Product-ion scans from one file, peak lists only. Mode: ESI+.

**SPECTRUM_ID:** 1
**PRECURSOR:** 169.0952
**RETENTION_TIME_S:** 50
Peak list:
95.060 | 25%; 124.088 | 78%; 169.096 | 100%
$$$$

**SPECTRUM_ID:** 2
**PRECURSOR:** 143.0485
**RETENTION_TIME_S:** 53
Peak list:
44.049 | 40%; 108.011 | 17%; 126.022 | 100%
$$$$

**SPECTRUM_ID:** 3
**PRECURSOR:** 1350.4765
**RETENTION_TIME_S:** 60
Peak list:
127.038 | 6%; 163.060 | 77%; 181.070 | 5%; 325.112 | 100%
343.124 | 18%; 487.165 | 61%; 501.236 | 6%; 505.172 | 58%
505.185 | 13%; 505.194 | 6%; 649.216 | 6%; 667.226 | 10%
684.254 | 73%; 689.215 | 5%; 846.309 | 25%; 973.317 | 6%
991.322 | 5%; 991.336 | 11%
$$$$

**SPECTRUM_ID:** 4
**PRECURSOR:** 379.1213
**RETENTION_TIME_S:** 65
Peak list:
69.034 | 5%; 86.095 | 4%; 87.045 | 5%; 104.108 | 4%
116.074 | 2%; 152.071 | 3%; 156.149 | 5%; 163.072 | 4%
176.080 | 4%; 182.081 | 3%; 197.101 | 3%; 232.064 | 2%
247.066 | 2%; 248.112 | 4%; 250.050 | 4%; 266.124 | 12%
361.122 | 2%; 379.122 | 100%
$$$$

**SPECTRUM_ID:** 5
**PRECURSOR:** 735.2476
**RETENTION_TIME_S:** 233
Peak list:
106.066 | 6%; 189.074 | 3%; 279.115 | 3%; 307.108 | 5%
307.112 | 5%; 324.138 | 38%; 368.127 | 100%
$$$$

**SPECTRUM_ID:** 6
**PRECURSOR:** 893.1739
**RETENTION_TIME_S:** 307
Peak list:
175.074 | 4%; 271.061 | 47%; 313.081 | 4%; 424.132 | 3%
424.189 | 3%; 437.203 | 6%; 442.264 | 4%; 447.091 | 100%
516.175 | 4%; 528.241 | 4%; 626.344 | 3%; 645.844 | 5%
697.174 | 3%; 875.279 | 3%; 884.887 | 3%
$$$$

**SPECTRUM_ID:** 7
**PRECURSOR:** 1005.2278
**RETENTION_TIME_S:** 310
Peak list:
255.065 | 41%; 503.119 | 100%; 662.357 | 4%; 829.177 | 5%
995.838 | 6%
$$$$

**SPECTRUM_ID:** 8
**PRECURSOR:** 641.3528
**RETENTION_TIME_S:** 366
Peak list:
73.085 | 48%; 165.064 | 44%; 178.088 | 45%; 196.097 | 63%
241.141 | 37%; 255.064 | 59%; 270.193 | 75%; 304.116 | 96%
321.145 | 48%; 321.179 | 100%; 321.189 | 49%; 499.228 | 37%
589.288 | 62%; 600.032 | 38%; 605.322 | 71%; 623.302 | 53%
624.261 | 36%; 641.357 | 76%
$$$$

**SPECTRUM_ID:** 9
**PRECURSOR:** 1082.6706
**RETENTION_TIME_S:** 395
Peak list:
291.131 | 9%; 300.124 | 7%; 309.115 | 9%; 383.242 | 10%
455.344 | 7%; 462.279 | 10%; 480.278 | 39%; 484.246 | 21%
498.289 | 71%; 511.266 | 16%; 516.300 | 68%; 530.180 | 11%
533.328 | 100%; 662.211 | 7%; 721.285 | 10%; 877.362 | 12%
959.737 | 23%; 985.416 | 16%
$$$$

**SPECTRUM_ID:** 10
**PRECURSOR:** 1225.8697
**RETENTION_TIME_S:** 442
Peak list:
355.259 | 6%; 373.273 | 19%; 373.281 | 14%; 373.920 | 4%
373.941 | 3%; 391.282 | 10%; 431.241 | 4%; 640.244 | 3%
687.520 | 5%; 689.278 | 4%; 807.997 | 16%; 808.021 | 4%
817.046 | 4%; 817.416 | 3%; 817.438 | 12%; 817.583 | 100%
$$$$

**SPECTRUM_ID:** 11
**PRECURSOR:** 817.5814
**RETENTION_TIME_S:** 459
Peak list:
81.069 | 19%; 161.134 | 13%; 233.155 | 18%; 244.179 | 23%
313.183 | 21%; 325.217 | 13%; 337.252 | 12%; 338.201 | 13%
355.265 | 76%; 373.266 | 30%; 373.274 | 92%; 373.279 | 22%
391.285 | 100%; 439.280 | 15%; 693.277 | 14%; 800.430 | 13%
817.578 | 83%; 817.592 | 62%
$$$$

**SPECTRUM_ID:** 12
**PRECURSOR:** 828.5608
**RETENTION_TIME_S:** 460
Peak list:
235.170 | 21%; 261.107 | 13%; 292.119 | 19%; 301.161 | 9%
353.255 | 19%; 369.241 | 14%; 387.257 | 11%; 389.272 | 15%
407.280 | 40%; 422.291 | 100%; 424.307 | 43%; 438.344 | 8%
471.348 | 15%; 599.237 | 14%; 810.328 | 10%; 811.448 | 9%
828.553 | 11%; 828.565 | 9%
$$$$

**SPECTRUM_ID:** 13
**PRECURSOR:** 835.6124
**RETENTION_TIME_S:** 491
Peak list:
355.263 | 34%; 356.266 | 34%; 373.274 | 49%; 374.276 | 58%
391.283 | 7%; 392.285 | 5%; 426.322 | 38%; 427.324 | 38%
800.574 | 7%; 818.586 | 100%; 835.613 | 25%
$$$$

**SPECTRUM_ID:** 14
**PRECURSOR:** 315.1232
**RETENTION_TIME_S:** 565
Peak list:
44.021 | 100%; 82.072 | 22%; 105.035 | 56%; 109.063 | 19%
145.084 | 21%; 149.060 | 18%; 149.063 | 87%
$$$$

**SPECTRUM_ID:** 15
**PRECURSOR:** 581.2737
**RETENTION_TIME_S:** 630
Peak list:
87.043 | 4%; 119.083 | 4%; 121.051 | 3%; 134.088 | 4%
185.078 | 2%; 204.098 | 3%; 205.120 | 2%; 213.162 | 2%
256.262 | 2%; 304.263 | 1%; 376.176 | 2%; 478.377 | 1%
504.287 | 1%; 520.336 | 4%; 522.263 | 2%; 537.252 | 4%
564.374 | 1%; 581.275 | 100%
$$$$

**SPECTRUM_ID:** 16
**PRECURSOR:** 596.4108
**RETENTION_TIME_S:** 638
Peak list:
45.035 | 6%; 69.068 | 8%; 111.116 | 6%; 141.020 | 12%
145.103 | 5%; 159.029 | 5%; 179.178 | 11%; 205.156 | 5%
217.191 | 6%; 241.195 | 8%; 259.204 | 12%; 367.335 | 44%
385.347 | 100%; 403.351 | 5%; 552.269 | 8%; 561.379 | 39%
579.390 | 14%; 596.414 | 10%
$$$$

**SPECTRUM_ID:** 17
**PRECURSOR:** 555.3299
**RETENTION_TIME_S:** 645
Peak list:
43.054 | 15%; 84.082 | 18%; 87.044 | 37%; 89.061 | 28%
131.070 | 26%; 145.085 | 17%; 149.094 | 13%; 162.075 | 11%
165.094 | 47%; 258.159 | 29%; 267.065 | 25%; 269.191 | 20%
313.271 | 45%; 313.275 | 100%; 360.273 | 13%; 509.357 | 17%
520.315 | 18%; 520.334 | 13%
$$$$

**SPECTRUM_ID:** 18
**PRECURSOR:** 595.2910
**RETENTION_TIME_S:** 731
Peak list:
111.082 | 2%; 134.087 | 1%; 149.134 | 3%; 187.124 | 1%
343.188 | 3%; 435.253 | 1%; 462.239 | 3%; 517.261 | 2%
535.268 | 18%; 535.281 | 5%; 551.260 | 1%; 551.279 | 2%
560.363 | 2%; 560.453 | 2%; 567.299 | 1%; 577.478 | 2%
589.717 | 2%; 595.290 | 100%
$$$$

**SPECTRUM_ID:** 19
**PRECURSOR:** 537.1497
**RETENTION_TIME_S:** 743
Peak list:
44.050 | 47%; 73.047 | 79%; 85.063 | 74%; 145.102 | 39%
167.072 | 43%; 187.078 | 45%; 223.064 | 66%; 237.150 | 74%
257.196 | 45%; 267.000 | 40%; 282.278 | 95%; 317.220 | 45%
361.241 | 60%; 371.101 | 100%; 437.270 | 51%; 445.116 | 43%
509.284 | 47%; 509.296 | 59%
$$$$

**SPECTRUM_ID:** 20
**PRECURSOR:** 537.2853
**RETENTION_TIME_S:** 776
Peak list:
72.052 | 4%; 81.069 | 9%; 123.081 | 8%; 148.066 | 6%
262.252 | 14%; 263.254 | 7%; 263.258 | 8%; 264.240 | 3%
281.267 | 6%; 311.296 | 3%; 317.203 | 7%; 437.264 | 6%
437.278 | 3%; 464.253 | 3%; 500.485 | 3%; 509.289 | 7%
518.492 | 24%; 537.285 | 100%
$$$$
